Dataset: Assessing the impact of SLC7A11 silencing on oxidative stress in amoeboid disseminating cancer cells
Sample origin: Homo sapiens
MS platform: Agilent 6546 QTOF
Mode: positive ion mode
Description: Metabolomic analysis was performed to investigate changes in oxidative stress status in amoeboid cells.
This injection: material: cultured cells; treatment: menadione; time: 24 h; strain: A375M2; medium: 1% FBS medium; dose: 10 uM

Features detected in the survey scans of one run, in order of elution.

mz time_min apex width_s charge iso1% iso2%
136.930 8.50 8.4e3 17 - - -
258.880 8.50 8.3e3 20 - - -
282.891 8.50 5.9e3 18 - - -
868.546 8.52 3.5e4 6 1 54 17
434.777 8.52 2.8e4 6 2 70 -
255.095 8.52 2.2e4 20 1 18 -
438.267 8.52 1.8e4 6 1 25 -
293.042 8.52 1.7e4 17 - - -
565.311 8.52 1.1e4 7 1 31 -
460.249 8.52 1.0e4 5 - - -
869.608 8.52 6.4e3 6 2 67 -
490.984 8.52 5.7e3 19 - - -
340.743 8.54 2.3e4 5 2 49 -
351.241 8.54 2.0e4 13 3 62 -
196.915 8.54 1.1e4 21 - - -
374.902 8.54 8.3e3 19 - - -
302.890 8.54 6.0e3 18 - - -
869.773 8.54 5.8e3 5 - - -
200.928 8.54 5.7e3 19 - - -
667.945 8.55 3.6e4 7 2 81 -
445.633 8.55 2.8e4 6 3 69 -
202.106 8.55 2.1e4 17 - - -
249.155 8.55 1.8e4 10 - - -
361.202 8.55 1.3e4 8 - - -
406.782 8.55 1.2e4 7 2 60 -
680.478 8.55 1.1e4 4 - - -
237.082 8.55 1.0e4 5 - - -
336.565 8.55 1.0e4 6 3 70 -
548.371 8.55 9.5e3 11 2 84 -
113.070 8.55 7.8e3 5 - - -
109.942 8.55 7.6e3 18 - - -
334.726 8.55 7.6e3 9 - - -
227.173 8.55 7.6e3 4 - - -
102.942 8.55 6.3e3 17 - - -
727.795 8.57 1.5e4 6 - - -
576.365 8.57 1.5e4 5 2 86 -
728.078 8.57 1.4e4 6 - - -
727.938 8.57 1.2e4 6 - - -
193.137 8.57 9.6e3 6 - - -
456.790 8.57 9.6e3 5 - - -
645.932 8.57 9.6e3 5 2 87 -
495.325 8.57 7.7e3 4 - - -
145.048 8.57 6.2e3 15 - - -
1018.700 8.57 6.0e3 9 - - -
745.666 8.57 5.6e3 9 - - -
295.126 8.59 3.3e4 4 - - -
848.923 8.59 1.7e4 7 3 104 -
617.821 8.59 1.6e4 4 2 46 -
848.758 8.59 1.5e4 5 3 119 -
346.219 8.59 1.2e4 6 - - -
829.909 8.59 1.0e4 5 2 87 -
912.572 8.59 9.8e3 7 1 69 -
1007.680 8.59 9.3e3 13 1 64 -
408.167 8.59 8.4e3 6 - - -
992.490 8.59 8.3e3 4 - - -
1018.506 8.59 7.5e3 6 - - -
728.222 8.59 6.3e3 5 - - -
1018.304 8.59 6.1e3 7 - - -
888.569 8.59 5.8e3 4 - - -
706.507 8.60 3.6e4 5 - - -
988.506 8.60 3.0e4 5 - - -
987.904 8.60 2.9e4 6 1 36 -
705.791 8.60 2.7e4 4 1 40 -
823.255 8.60 2.4e4 5 1 82 -
706.651 8.60 2.1e4 4 - - -
617.945 8.60 2.0e4 4 - - -
618.070 8.60 1.9e4 4 - - -
988.701 8.60 1.7e4 5 - - -
987.705 8.60 1.5e4 5 - - -
286.199 8.60 1.3e4 5 - - -
1023.300 8.60 1.2e4 6 - - -
852.749 8.60 1.1e4 5 3 149 -
643.375 8.60 1.0e4 4 - - -
830.078 8.60 1.0e4 5 3 87 -
727.648 8.60 1.0e4 5 - - -
1234.880 8.60 9.8e3 5 2 75 -
711.496 8.60 9.2e3 4 - - -
992.297 8.60 8.8e3 4 - - -
992.505 8.60 8.5e3 4 - - -
1018.712 8.60 8.4e3 6 - - -
1234.628 8.60 8.0e3 4 2 141 -
1151.721 8.60 7.5e3 5 - - -
852.583 8.60 7.3e3 6 3 190 -
992.900 8.60 7.3e3 5 - - -
711.354 8.60 6.6e3 4 - - -
1023.702 8.60 6.2e3 7 - - -
1030.889 8.60 6.1e3 5 - - -
829.578 8.60 5.9e3 3 3 145 -
1018.910 8.60 5.8e3 8 - - -
1023.897 8.60 5.7e3 4 - - -
711.929 8.60 5.6e3 4 - - -
1023.495 8.62 8.8e3 5 - - -
1334.881 8.62 6.7e3 8 1 100 -
859.073 8.62 5.9e3 5 - - -
1031.086 8.62 5.6e3 5 - - -
261.141 8.64 5.4e3 6 - - -
450.115 8.65 1.8e4 5 1 20 -
409.940 8.65 5.7e3 13 - - -
243.035 8.67 3.5e4 14 - - -
152.054 8.67 2.4e4 13 1 19 -
629.395 8.67 1.8e4 6 1 38 -
377.993 8.67 1.7e4 14 - - -
299.059 8.67 1.6e4 7 - - -
166.016 8.67 1.5e4 14 - - -
150.039 8.67 1.4e4 13 - - -
358.003 8.67 1.4e4 14 - - -
613.013 8.67 1.3e4 12 - - -
461.956 8.67 1.1e4 6 - - -
258.003 8.67 1.1e4 12 - - -
310.018 8.67 9.8e3 7 - - -
591.913 8.67 9.7e3 13 - - -
138.021 8.67 8.7e3 13 - - -
597.036 8.67 8.2e3 7 - - -
125.993 8.67 8.2e3 12 - - -
110.974 8.67 8.0e3 6 - - -
455.940 8.67 7.8e3 7 - - -
136.006 8.67 7.4e3 12 - - -
244.034 8.67 6.6e3 13 - - -
264.896 8.67 6.3e3 6 - - -
164.000 8.69 2.6e4 12 1 9 -
140.069 8.69 2.5e4 12 1 12 -
276.019 8.69 1.7e4 12 2 36 -
122.044 8.69 1.4e4 13 - - -
197.127 8.69 1.3e4 6 - - -
212.075 8.69 1.1e4 12 - - -
396.894 8.69 1.0e4 20 - - -
387.961 8.69 9.3e3 11 - - -
551.044 8.69 9.1e3 12 - - -
354.982 8.69 6.7e3 11 - - -
703.018 8.69 6.5e3 11 - - -
110.014 8.69 6.4e3 13 - - -
378.006 8.69 6.3e3 12 - - -
167.995 8.69 6.3e3 8 - - -
607.877 8.69 5.6e3 14 - - -
764.951 8.69 5.5e3 7 - - -
196.035 8.70 3.1e4 10 1 10 12
337.134 8.70 3.0e4 7 1 18 -
515.073 8.70 1.3e4 10 1 22 -
124.997 8.70 1.3e4 12 - - -
723.937 8.70 1.1e4 12 - - -
375.982 8.70 8.4e3 12 - - -
141.039 8.70 7.7e3 9 - - -
613.896 8.70 7.4e3 14 - - -
724.374 8.70 6.7e3 7 - - -
135.969 8.72 3.6e4 14 1 7 -
372.992 8.72 2.6e4 12 - - -
742.971 8.72 1.8e4 12 1 20 12
120.011 8.72 1.5e4 12 - - -
844.596 8.72 1.3e4 5 - - -
723.798 8.72 1.2e4 10 - - -
1013.314 8.72 1.2e4 12 - - -
389.075 8.72 1.1e4 9 - - -
122.026 8.72 8.9e3 12 - - -
726.993 8.72 8.6e3 10 1 36 43
724.228 8.72 8.6e3 8 - - -
541.344 8.72 8.5e3 6 - - -
844.937 8.72 7.0e3 12 - - -
547.951 8.74 2.5e4 10 1 13 -
529.061 8.74 2.1e4 11 - - -
585.898 8.74 1.3e4 13 - - -
169.065 8.74 8.4e3 12 - - -
761.861 8.74 7.3e3 8 - - -
312.036 8.74 7.2e3 12 - - -
844.928 8.74 6.8e3 7 - - -
314.180 8.75 3.6e4 7 1 20 -
164.088 8.75 1.3e4 16 - - -
338.001 8.75 1.2e4 12 - - -
724.084 8.75 1.1e4 10 - - -
1013.110 8.75 9.3e3 12 - - -
399.988 8.75 5.8e3 12 - - -
197.030 8.77 2.2e4 12 1 16 -
541.211 8.77 1.5e4 5 1 42 27
198.059 8.77 1.2e4 12 - - -
844.763 8.77 1.0e4 12 - - -
373.992 8.77 1.0e4 12 - - -
200.019 8.77 7.1e3 11 - - -
588.820 8.77 6.4e3 45 - - -
111.010 8.77 6.1e3 13 - - -
1013.708 8.77 6.0e3 10 - - -
824.519 8.77 5.6e3 5 - - -
384.137 8.79 2.2e4 6 1 36 20
117.068 8.79 1.6e4 6 - - -
844.429 8.79 1.5e4 11 - - -
569.929 8.79 1.4e4 13 - - -
152.037 8.79 1.3e4 12 - - -
127.065 8.79 1.1e4 13 - - -
557.187 8.79 1.1e4 5 - - -
100.027 8.79 1.0e4 14 - - -
383.127 8.79 1.0e4 12 - - -
771.096 8.79 9.8e3 6 1 39 -
227.077 8.79 9.7e3 5 - - -
598.052 8.79 8.9e3 7 - - -
844.262 8.79 8.8e3 13 3 163 -
576.076 8.79 8.6e3 6 1 29 -
755.119 8.79 8.4e3 5 1 48 -
330.225 8.79 8.2e3 6 - - -
103.053 8.79 8.0e3 5 - - -
562.088 8.79 7.8e3 5 - - -
141.056 8.79 7.6e3 6 - - -
614.024 8.79 7.1e3 9 - - -
416.087 8.79 6.1e3 6 - - -
844.096 8.79 5.9e3 11 - - -
160.074 8.80 1.2e4 9 - - -
1013.515 8.80 9.5e3 11 - - -
124.060 8.80 9.2e3 13 - - -
116.048 8.80 9.0e3 6 - - -
115.027 8.80 8.9e3 14 - - -
246.024 8.80 8.9e3 13 - - -
1012.913 8.80 7.1e3 12 1 73 -
456.950 8.80 6.5e3 7 - - -
585.368 8.80 6.4e3 6 - - -
614.020 8.80 6.2e3 8 - - -
353.098 8.80 6.1e3 13 - - -
462.967 8.80 5.8e3 6 - - -
440.983 8.80 5.7e3 5 - - -
428.150 8.82 2.7e4 6 1 22 -
226.064 8.82 1.1e4 6 - - -
1013.119 8.82 1.0e4 6 - - -
1038.524 8.82 6.2e3 7 - - -
234.109 8.84 6.6e3 5 - - -
252.863 8.85 1.1e4 34 - - -
1038.327 8.85 8.0e3 7 - - -
1038.126 8.85 7.6e3 9 1 23 -
305.077 8.85 7.0e3 5 - - -
247.072 8.85 6.0e3 7 - - -
643.374 8.87 2.2e4 6 1 40 -
865.105 8.87 1.2e4 6 3 92 -
261.142 8.87 1.0e4 6 - - -
132.101 8.87 8.7e3 4 - - -
741.805 8.87 8.6e3 8 - - -
864.934 8.87 7.6e3 4 3 165 -
742.097 8.87 7.4e3 13 - - -
1038.315 8.87 6.6e3 9 - - -
115.038 8.87 6.3e3 6 - - -
397.216 8.87 6.0e3 5 - - -
865.939 8.87 5.9e3 8 - - -
259.072 8.87 5.8e3 15 - - -
357.070 8.89 3.1e4 10 1 17 -
176.090 8.89 1.4e4 5 - - -
865.602 8.89 1.1e4 8 - - -
741.948 8.89 1.0e4 9 - - -
159.064 8.89 8.5e3 5 - - -
742.089 8.89 8.5e3 6 - - -
213.067 8.89 7.7e3 14 - - -
319.134 8.89 7.6e3 5 - - -
213.122 8.89 7.1e3 4 - - -
865.094 8.89 6.7e3 8 3 166 -
742.234 8.89 6.7e3 8 - - -
926.551 8.90 8.7e3 7 1 51 -
218.938 8.90 7.3e3 22 - - -
741.666 8.90 7.0e3 6 - - -
215.137 8.92 3.6e4 5 1 12 -
281.078 8.92 2.7e4 6 - - -
438.151 8.92 2.0e4 5 1 33 -
479.022 8.92 1.9e4 5 1 13 -
141.065 8.92 1.4e4 6 - - -
155.080 8.92 9.7e3 6 - - -
633.003 8.92 9.0e3 6 - - -
441.063 8.92 8.7e3 5 - - -
311.106 8.92 8.6e3 5 1 25 -
422.174 8.92 7.4e3 5 1 37 -
443.053 8.92 7.3e3 5 - - -
179.116 8.92 6.9e3 6 - - -
169.096 8.92 6.8e3 8 - - -
654.984 8.92 6.3e3 6 - - -
1038.111 8.92 6.1e3 8 1 29 -
110.059 8.92 5.9e3 6 - - -
545.184 8.92 5.9e3 4 - - -
673.421 8.92 5.7e3 6 - - -
143.080 8.94 3.2e4 6 - - -
144.100 8.94 1.9e4 5 - - -
124.075 8.94 1.6e4 5 - - -
523.203 8.94 1.2e4 5 - - -
402.208 8.94 1.0e4 5 - - -
494.988 8.94 8.7e3 7 - - -
741.951 8.94 8.4e3 3 - - -
101.070 8.94 7.9e3 5 - - -
501.005 8.94 7.8e3 6 - - -
566.841 8.94 6.3e3 20 - - -
521.303 8.95 1.4e4 6 1 32 -
128.069 8.95 1.2e4 8 - - -
850.535 8.95 1.1e4 5 1 67 -
912.572 8.95 1.0e4 6 1 55 -
495.148 8.95 9.5e3 14 1 37 -
456.789 8.95 8.4e3 7 2 54 -
100.075 8.95 7.8e3 8 - - -
865.274 8.95 7.5e3 4 - - -
598.378 8.95 6.8e3 14 1 51 -
158.095 8.95 5.9e3 7 - - -
629.395 8.97 2.2e4 5 1 30 -
231.118 8.97 8.7e3 6 - - -
599.349 8.97 8.7e3 6 - - -
667.946 8.97 5.5e3 10 2 67 -
171.111 8.99 2.3e4 6 1 10 -
409.201 8.99 5.7e3 7 - - -
441.785 9.00 3.4e4 5 2 48 -
239.965 9.00 9.5e3 15 - - -
185.091 9.00 8.1e3 5 - - -
126.935 9.00 7.8e3 19 - - -
102.925 9.02 2.7e4 20 - - -
116.940 9.02 2.6e4 21 - - -
117.930 9.02 1.1e4 19 - - -
304.885 9.02 6.1e3 12 - - -
365.153 9.02 6.0e3 5 - - -
246.932 9.04 9.2e3 20 - - -
450.807 9.04 7.5e3 14 - - -
198.939 9.05 1.7e4 20 1 21 -
136.061 9.05 8.0e3 22 - - -
223.140 9.05 7.8e3 8 - - -
250.154 9.05 6.8e3 4 - - -
118.927 9.05 6.3e3 19 - - -
302.194 9.05 6.2e3 11 - - -
300.196 9.05 6.0e3 5 - - -
598.878 9.05 5.8e3 17 - - -
190.106 9.05 5.6e3 7 - - -
600.344 9.07 1.3e4 5 1 34 -
289.684 9.07 1.2e4 6 2 53 -
254.184 9.07 1.1e4 6 - - -
140.949 9.07 9.8e3 21 - - -
453.314 9.07 8.6e3 5 - - -
379.231 9.07 7.1e3 7 - - -
396.258 9.07 5.6e3 5 - - -
210.072 9.09 2.3e4 6 - - -
180.928 9.09 1.4e4 21 1 20 23
258.880 9.09 1.0e4 11 - - -
136.930 9.09 8.2e3 19 - - -
456.823 9.09 7.9e3 53 - - -
183.111 9.09 7.1e3 7 - - -
109.942 9.09 7.0e3 19 - - -
230.888 9.09 5.7e3 14 - - -
176.970 9.10 3.5e4 21 - - -
406.169 9.10 3.4e4 6 - - -
298.868 9.10 1.6e4 20 - - -
389.251 9.10 1.4e4 8 3 63 -
456.789 9.10 1.1e4 6 2 50 -
725.958 9.10 8.7e3 6 2 52 -
282.890 9.10 6.9e3 14 - - -
585.369 9.10 6.4e3 7 1 30 -
158.968 9.10 5.5e3 19 - - -
236.898 9.12 3.3e4 22 - - -
724.960 9.12 1.8e4 8 2 82 -
123.116 9.12 1.5e4 8 - - -
360.235 9.12 8.9e3 7 1 22 -
245.148 9.12 8.9e3 6 - - -
227.173 9.12 7.3e3 9 - - -
143.093 9.12 7.1e3 6 - - -
483.641 9.12 7.0e3 8 3 111 -
193.136 9.12 6.6e3 5 - - -
561.360 9.14 2.4e4 6 2 70 -
374.575 9.14 1.9e4 4 3 68 -
169.096 9.14 1.3e4 5 - - -
202.106 9.14 1.1e4 13 1 20 -
1448.912 9.14 8.8e3 13 1 57 47
1449.915 9.14 8.5e3 15 1 48 -
422.273 9.14 7.2e3 4 - - -
468.967 9.14 5.6e3 6 3 77 -
124.074 9.15 1.1e4 5 - - -
612.343 9.15 1.0e4 6 1 49 -
304.095 9.15 5.7e3 10 - - -
1121.711 9.17 2.0e4 7 1 61 26
468.277 9.17 1.5e4 6 1 28 -
363.159 9.17 1.3e4 7 - - -
702.950 9.17 5.6e3 11 2 102 -
339.084 9.19 2.6e4 7 1 26 -
193.093 9.19 1.2e4 5 - - -
323.106 9.19 1.1e4 5 - - -
521.304 9.19 1.1e4 5 1 43 -
279.117 9.19 8.1e3 7 - - -
702.944 9.19 6.7e3 13 2 86 -
128.001 9.20 2.0e4 15 - - -
643.411 9.20 8.1e3 7 - - -
112.006 9.20 7.8e3 16 - - -
629.396 9.20 7.7e3 5 - - -
105.044 9.20 7.4e3 6 - - -
845.096 9.20 6.7e3 6 - - -
1209.761 9.20 5.5e3 11 1 61 -
521.035 9.22 3.4e4 5 1 25 -
419.771 9.22 3.3e4 6 2 56 -
198.951 9.22 3.2e4 24 - - -
506.071 9.22 3.2e4 13 1 24 -
223.109 9.22 3.0e4 13 1 13 -
134.059 9.22 2.7e4 5 - - -
472.154 9.22 2.5e4 6 - - -
119.048 9.22 2.0e4 6 - - -
686.069 9.22 1.3e4 7 1 39 -
147.043 9.22 1.3e4 6 - - -
120.080 9.22 1.3e4 8 - - -
120.043 9.22 1.2e4 6 - - -
631.186 9.22 1.2e4 5 1 39 -
543.017 9.22 9.4e3 6 - - -
279.131 9.22 7.6e3 6 - - -
162.090 9.22 7.6e3 4 - - -
108.055 9.22 7.1e3 5 - - -
146.059 9.22 7.0e3 4 - - -
653.165 9.22 6.6e3 5 - - -
121.063 9.22 6.4e3 5 - - -
150.074 9.22 5.9e3 13 - - -
675.150 9.22 5.7e3 5 - - -
516.129 9.24 2.1e4 6 1 39 -
664.093 9.24 1.6e4 6 1 28 -
